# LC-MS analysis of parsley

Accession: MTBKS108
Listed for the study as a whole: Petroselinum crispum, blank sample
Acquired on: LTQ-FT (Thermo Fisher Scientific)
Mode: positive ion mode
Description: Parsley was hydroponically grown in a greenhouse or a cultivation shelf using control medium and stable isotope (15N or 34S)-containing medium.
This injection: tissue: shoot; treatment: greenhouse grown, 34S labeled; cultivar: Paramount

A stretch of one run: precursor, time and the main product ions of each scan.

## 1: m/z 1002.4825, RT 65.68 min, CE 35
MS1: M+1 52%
590.2369 [2] 675.4000 [4] 693.4434 [42] 711.5067 [2] 741.4497 [1] 759.2219 [1] 765.4035 [3] 786.4906 [1] 804.4188 [3] 822.3190 [15] 840.3547 [100] 855.2261 [8] 873.3472 [2] 927.4933 [2] 984.4434 [3]

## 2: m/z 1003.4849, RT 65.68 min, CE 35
591.3578 [1] 676.3040 [6] 693.3413 [16] 694.3793 [35] 712.3478 [3] 766.5149 [3] 786.1119 [1] 787.3706 [2] 805.4519 [2] 822.2925 [3] 823.3809 [14] 838.6385 [1] 840.4330 [21] 841.4318 [100] 855.2537 [2] 856.3871 [7] 874.4042 [2] 919.4628 [2] 928.4236 [1] 985.4220 [7]

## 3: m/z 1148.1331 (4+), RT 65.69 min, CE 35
648.5039 [8] 686.6454 [7] 818.2129 [11] 826.9800 [21] 867.6877 [15] 868.5641 [7] 876.3752 [43] 877.0293 [21] 905.1122 [12] 912.3893 [7] 926.1503 [61] 961.6013 [86] 1334.3956 [100] 1335.3652 [30] 1369.6862 [35] 1370.4529 [52] 1419.0496 [19] 1419.9484 [47] 1468.6732 [15] 1469.3867 [18] 1526.1816 [12] 1609.5355 [6]

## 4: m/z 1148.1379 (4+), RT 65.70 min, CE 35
770.6422 [14] 826.8479 [26] 827.6904 [10] 876.4413 [35] 877.3293 [24] 905.0873 [15] 912.0724 [15] 925.9310 [35] 926.6080 [26] 961.4313 [64] 962.0891 [50] 1334.1730 [31] 1334.7911 [78] 1335.5222 [100] 1370.0748 [35] 1370.8741 [34] 1419.6049 [49] 1420.4391 [48] 1469.6997 [32] 1526.0592 [23] 1609.6262 [21] 1673.8029 [13]

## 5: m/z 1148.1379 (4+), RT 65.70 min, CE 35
687.2163 [10] 761.6254 [13] 770.6774 [10] 826.9977 [22] 876.2997 [21] 877.1067 [21] 905.2771 [10] 912.1782 [8] 925.8496 [15] 926.6029 [23] 961.6570 [80] 962.5282 [17] 1334.2853 [18] 1335.1724 [100] 1336.0221 [59] 1370.5903 [52] 1371.4772 [11] 1420.0433 [41] 1420.8112 [27] 1470.1605 [40] 1526.7766 [11] 1609.6685 [9]

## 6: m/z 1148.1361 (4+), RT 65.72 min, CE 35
713.9269 [16] 761.6504 [21] 770.3871 [26] 827.2040 [45] 869.5673 [16] 876.3450 [41] 876.9546 [20] 904.7878 [12] 911.7412 [14] 926.0291 [94] 961.6554 [98] 962.6477 [15] 1334.2533 [100] 1335.1124 [98] 1370.0043 [71] 1370.7169 [22] 1419.4960 [62] 1420.4274 [26] 1469.2286 [41] 1470.0403 [15] 1525.6260 [29] 1673.4929 [19]

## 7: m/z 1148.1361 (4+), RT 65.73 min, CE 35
762.2195 [6] 770.4482 [15] 819.9496 [9] 826.9823 [20] 869.7756 [5] 876.7583 [38] 926.1515 [46] 952.7443 [6] 961.4939 [52] 962.2450 [27] 1334.4586 [86] 1335.4011 [100] 1370.2001 [33] 1370.9194 [23] 1419.5922 [27] 1420.5028 [33] 1468.8383 [6] 1469.4974 [13] 1470.2549 [9] 1525.6469 [6] 1526.4706 [11] 1610.1063 [6]

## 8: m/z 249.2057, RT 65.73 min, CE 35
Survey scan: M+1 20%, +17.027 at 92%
100.9694 [4] 114.9497 [29] 116.9077 [12] 122.9877 [1] 172.9940 [100] 188.8903 [2] 193.0426 [2] 203.0079 [3] 205.0452 [1] 221.0050 [4] 230.9649 [18]

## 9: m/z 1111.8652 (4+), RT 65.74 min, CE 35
583.5559 [5] 591.6364 [7] 648.2819 [23] 687.7158 [3] 696.2839 [9] 704.9885 [50] 706.0984 [4] 737.6531 [6] 859.4965 [18] 1013.0961 [17] 1050.5841 [9] 1178.4805 [4] 1295.7435 [4] 1364.3956 [19] 1365.0883 [10] 1408.8075 [15] 1486.2765 [4] 1518.5660 [55] 1519.3606 [100] 1520.0559 [31] 1574.8923 [5] 1575.9048 [4]

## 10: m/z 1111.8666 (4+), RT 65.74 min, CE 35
590.6724 [4] 591.8118 [5] 616.7501 [3] 639.4897 [5] 648.3234 [17] 696.2252 [12] 705.0497 [35] 859.6697 [9] 1012.8647 [12] 1013.7603 [4] 1050.6726 [6] 1069.6100 [7] 1088.1161 [8] 1295.6472 [5] 1363.6898 [10] 1364.4926 [11] 1408.8124 [10] 1518.5383 [100] 1519.3907 [75] 1520.4166 [5] 1550.2396 [5] 1575.9427 [8]

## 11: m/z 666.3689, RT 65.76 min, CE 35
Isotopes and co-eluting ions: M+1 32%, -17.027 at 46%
224.0360 [18] 233.2721 [16] 307.1893 [18] 314.3037 [16] 323.2610 [25] 325.2460 [100] 393.4437 [21] 431.1056 [22] 453.1471 [18] 469.2770 [84] 471.0325 [12] 596.4662 [27] 600.2068 [18] 604.3036 [16] 615.4555 [19] 619.7382 [26] 630.9509 [67] 638.3510 [38] 644.4082 [65] 647.2904 [49] 648.4233 [85] 649.5053 [91]

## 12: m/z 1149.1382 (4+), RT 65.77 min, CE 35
770.6337 [27] 820.0607 [13] 827.0585 [34] 867.7373 [10] 876.6477 [55] 877.5558 [11] 925.8699 [39] 926.7791 [43] 952.8540 [11] 961.6416 [100] 962.5054 [12] 1334.4817 [33] 1335.1383 [92] 1335.8824 [57] 1370.5426 [64] 1371.3846 [41] 1419.8467 [31] 1420.5580 [46] 1421.3167 [10] 1469.5729 [38] 1470.3688 [18] 1526.2050 [15]

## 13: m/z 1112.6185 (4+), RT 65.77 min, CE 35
535.5432 [4] 591.8822 [6] 639.4927 [5] 648.2879 [13] 648.9333 [4] 696.0002 [10] 704.8398 [27] 705.5485 [14] 859.3059 [7] 860.0674 [4] 1012.6294 [5] 1013.3202 [26] 1051.0325 [7] 1295.9393 [4] 1363.9397 [12] 1364.9642 [11] 1408.6711 [7] 1409.7920 [7] 1518.6357 [63] 1519.4757 [100] 1520.6868 [3] 1575.9869 [7]

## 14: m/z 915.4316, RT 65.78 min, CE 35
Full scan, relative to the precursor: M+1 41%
630.4099 [6] 664.4487 [16] 735.4081 [8] 753.3370 [100] 765.4520 [1] 772.3775 [1] 777.4626 [2] 795.2050 [1] 843.5355 [2] 861.3875 [5] 879.5319 [4] 897.3901 [2]

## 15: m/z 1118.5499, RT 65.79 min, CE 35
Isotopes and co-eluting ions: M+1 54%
671.3835 [4] 705.4034 [8] 776.4719 [3] 792.4536 [2] 793.8718 [10] 794.5161 [56] 818.4213 [5] 836.5406 [1] 884.5812 [2] 902.3949 [4] 920.0146 [2] 920.6689 [5] 938.4094 [4] 956.3474 [100] 998.3394 [1] 1064.5347 [2] 1082.3518 [5] 1100.3943 [3]

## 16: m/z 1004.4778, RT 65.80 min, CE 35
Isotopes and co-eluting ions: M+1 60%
592.4259 [2] 677.3002 [4] 693.4236 [2] 694.8560 [15] 695.4668 [33] 713.3018 [3] 743.2918 [1] 749.3286 [1] 767.4148 [3] 788.4839 [1] 806.4755 [2] 823.7871 [5] 824.4678 [11] 840.7809 [5] 842.2745 [100] 856.1716 [1] 857.3632 [8] 875.3826 [1] 929.5344 [1] 985.3264 [1] 986.3323 [5]

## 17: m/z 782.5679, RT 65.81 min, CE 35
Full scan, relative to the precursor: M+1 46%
230.1952 [14] 271.1562 [63] 359.3917 [18] 403.2646 [41] 502.8976 [45] 503.5873 [61] 521.5687 [33] 527.8699 [11] 534.8569 [11] 561.3884 [20] 582.2475 [26] 622.3664 [13] 639.5674 [29] 651.0926 [59] 698.1990 [17] 702.5490 [29] 723.4593 [13] 737.3431 [21] 739.4149 [11] 744.4998 [21] 751.0701 [11] 765.2449 [100]

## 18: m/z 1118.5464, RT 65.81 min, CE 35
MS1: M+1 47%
671.1890 [6] 705.3521 [8] 776.2045 [3] 794.3571 [73] 795.0641 [1] 818.3536 [4] 836.3680 [3] 884.3848 [2] 902.3176 [8] 920.4781 [8] 938.3661 [3] 955.6874 [7] 956.3750 [100] 998.3867 [3] 1064.5459 [2] 1082.4829 [7] 1100.3065 [1]

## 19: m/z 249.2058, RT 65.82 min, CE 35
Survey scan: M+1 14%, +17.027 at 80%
100.9097 [6] 114.8573 [30] 116.9018 [14] 123.0118 [1] 132.8631 [1] 173.0733 [100] 174.9622 [9] 176.8469 [1] 190.8915 [3] 192.9154 [1] 203.0857 [4] 207.1095 [2] 220.8923 [4] 231.0490 [14]

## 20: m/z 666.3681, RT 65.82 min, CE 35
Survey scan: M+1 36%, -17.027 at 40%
278.1983 [14] 307.3423 [11] 394.3439 [12] 411.1781 [20] 433.4653 [12] 448.2523 [9] 455.0817 [23] 469.4524 [35] 485.1002 [13] 486.5674 [11] 519.0453 [14] 525.3540 [17] 553.9752 [30] 566.3260 [11] 572.6741 [19] 578.4547 [12] 592.6343 [19] 603.2183 [20] 604.7266 [19] 622.5301 [15] 631.2744 [89] 648.4606 [100]

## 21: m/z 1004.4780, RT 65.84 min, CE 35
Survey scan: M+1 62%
592.4043 [1] 677.3408 [4] 693.4763 [1] 694.9666 [17] 695.5886 [30] 713.2806 [3] 743.3219 [1] 749.2925 [1] 767.0676 [1] 767.6918 [2] 788.4062 [1] 806.4495 [3] 824.3033 [17] 840.6703 [2] 842.2839 [100] 856.7184 [2] 857.3474 [6] 875.3298 [1] 884.3351 [1] 929.2430 [2] 986.3442 [5]

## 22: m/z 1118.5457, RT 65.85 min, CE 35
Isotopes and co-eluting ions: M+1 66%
671.5353 [3] 705.4217 [10] 759.2127 [2] 776.3368 [3] 792.4100 [2] 793.8232 [12] 794.4818 [76] 795.6106 [2] 818.4951 [7] 833.4928 [1] 836.2886 [4] 884.4961 [2] 902.3171 [6] 920.4174 [8] 938.1844 [2] 955.6913 [12] 956.3722 [100] 980.5602 [1] 998.0610 [1] 1064.4353 [2] 1082.4573 [5] 1100.5898 [2]

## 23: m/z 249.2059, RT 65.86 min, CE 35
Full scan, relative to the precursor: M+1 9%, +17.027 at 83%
100.9402 [5] 114.9406 [28] 116.9548 [10] 123.0787 [1] 135.0627 [1] 144.1348 [1] 149.0419 [2] 172.9885 [100] 175.0072 [7] 187.2175 [1] 188.9444 [2] 191.1082 [3] 192.9697 [3] 203.1139 [3] 207.1848 [1] 221.1736 [3] 231.1031 [14]

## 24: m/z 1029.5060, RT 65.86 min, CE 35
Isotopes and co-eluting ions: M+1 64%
558.3052 [4] 592.4227 [26] 618.5382 [2] 635.2615 [1] 663.4918 [3] 720.2319 [2] 738.4041 [80] 754.1341 [2] 762.4684 [2] 780.4183 [4] 786.5482 [2] 792.5193 [2] 846.3767 [2] 849.5317 [7] 864.5889 [4] 866.0514 [3] 867.3973 [100] 900.3192 [46] 954.5580 [4] 975.3385 [2] 993.5916 [2] 1011.5868 [1]

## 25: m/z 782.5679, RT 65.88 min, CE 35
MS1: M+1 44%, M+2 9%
271.0952 [62] 371.4094 [18] 403.4626 [22] 489.4240 [12] 493.5436 [36] 501.1989 [12] 502.4479 [18] 519.1417 [36] 521.1659 [23] 535.2592 [21] 598.7052 [24] 600.6685 [17] 620.3636 [12] 651.3005 [100] 663.4190 [11] 678.4260 [25] 702.3226 [49] 721.1530 [16] 765.1125 [68] 765.7943 [52] 766.6638 [19] 769.4794 [20]

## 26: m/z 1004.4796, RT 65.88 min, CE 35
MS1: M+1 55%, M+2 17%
592.4821 [2] 620.5126 [1] 677.3906 [5] 695.3152 [49] 713.3474 [3] 749.3941 [1] 767.5988 [2] 788.4460 [1] 806.3140 [2] 823.4982 [1] 824.4341 [16] 839.8527 [1] 840.7802 [2] 841.7200 [10] 842.3484 [100] 857.3169 [9] 875.2319 [2] 920.3741 [1] 929.4717 [1] 986.4092 [5]

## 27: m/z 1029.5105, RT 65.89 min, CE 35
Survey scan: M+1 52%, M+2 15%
558.5056 [2] 591.8723 [2] 592.5519 [19] 618.5374 [1] 635.2701 [2] 720.4707 [2] 738.3419 [73] 754.6465 [3] 780.5018 [3] 786.2269 [1] 792.4077 [4] 797.3081 [2] 849.3271 [11] 864.3842 [2] 867.3956 [100] 899.6895 [4] 900.4525 [38] 909.5521 [1] 954.4194 [5] 957.3394 [2] 975.3938 [2] 1011.5494 [2]

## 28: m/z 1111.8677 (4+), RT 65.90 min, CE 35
591.8710 [6] 639.6890 [4] 648.2739 [21] 649.2487 [4] 686.9520 [4] 696.2841 [11] 704.7773 [26] 705.5593 [11] 859.3079 [11] 1012.6155 [11] 1013.2681 [19] 1050.3319 [5] 1187.9382 [4] 1295.8988 [5] 1363.9957 [13] 1364.6804 [4] 1408.7778 [15] 1517.9408 [4] 1518.6227 [100] 1519.3486 [40] 1574.9116 [4] 1575.5944 [4]

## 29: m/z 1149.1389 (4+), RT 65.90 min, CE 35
687.2429 [9] 770.4995 [12] 826.7993 [24] 827.5299 [25] 876.5908 [27] 877.4877 [12] 904.8564 [7] 911.8987 [10] 926.1797 [47] 961.4178 [52] 962.2280 [34] 1334.9796 [100] 1335.7700 [65] 1357.9177 [7] 1370.5657 [40] 1371.1862 [26] 1419.8276 [21] 1420.6882 [41] 1469.1942 [9] 1469.9725 [35] 1526.1705 [10] 1526.9070 [11]

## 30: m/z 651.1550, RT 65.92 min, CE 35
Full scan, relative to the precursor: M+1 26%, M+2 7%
271.0924 [100] 313.3060 [1] 403.2523 [2] 433.1262 [4] 475.2328 [3] 501.1571 [2] 519.1746 [57] 565.0725 [7] 633.2636 [2]
